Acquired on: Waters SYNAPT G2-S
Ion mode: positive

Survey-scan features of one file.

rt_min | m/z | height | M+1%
14.01 | 334.821 | 2.6e2 | -
14.01 | 337.859 | 2.2e2 | -
14.01 | 271.862 | 2.0e2 | -
14.01 | 115.941 | 1.7e2 | -
14.07 | 191.932 | 8.8e2 | -
14.07 | 285.884 | 5.6e2 | -
14.07 | 168.918 | 4.6e2 | -
14.07 | 149.956 | 3.9e2 | -
14.07 | 308.857 | 3.1e2 | -
14.07 | 187.406 | 3.1e2 | -
14.07 | 260.862 | 3.1e2 | -
14.07 | 297.874 | 2.7e2 | -
14.07 | 412.768 | 2.5e2 | -
14.07 | 235.877 | 2.3e2 | -
14.07 | 289.912 | 2.3e2 | -
14.07 | 173.962 | 2.2e2 | -
14.07 | 181.415 | 2.2e2 | -
14.07 | 402.811 | 1.9e2 | -
14.07 | 198.903 | 1.8e2 | -
14.14 | 173.984 | 5.9e2 | -
14.14 | 193.932 | 5.0e2 | -
14.14 | 309.855 | 3.1e2 | -
14.14 | 313.884 | 2.8e2 | -
14.14 | 271.909 | 2.6e2 | -
14.14 | 157.898 | 2.4e2 | -
14.14 | 272.891 | 1.9e2 | -
14.14 | 184.943 | 1.9e2 | -
14.20 | 153.912 | 5.6e2 | -
14.20 | 261.918 | 2.8e2 | -
14.20 | 161.096 | 1.7e2 | -
14.20 | 231.960 | 1.6e2 | -
14.20 | 110.978 | 1.3e2 | -
14.28 | 279.092 | 5.8e2 | -
14.28 | 255.943 | 3.4e2 | -
14.28 | 207.931 | 2.3e2 | -
14.28 | 379.826 | 1.8e2 | -
14.28 | 391.804 | 1.3e2 | -
14.34 | 396.792 | 5.7e2 | -
14.34 | 168.923 | 4.5e2 | -
14.34 | 471.787 | 2.2e2 | -
14.34 | 228.894 | 1.9e2 | -
14.39 | 367.835 | 3.3e2 | -
14.39 | 363.865 | 3.1e2 | -
14.39 | 408.849 | 1.9e2 | -
14.39 | 387.820 | 1.7e2 | -
14.47 | 253.905 | 1.6e2 | -
14.53 | 335.861 | 3.1e2 | -
14.53 | 404.778 | 2.1e2 | -
14.66 | 339.898 | 1.6e2 | -
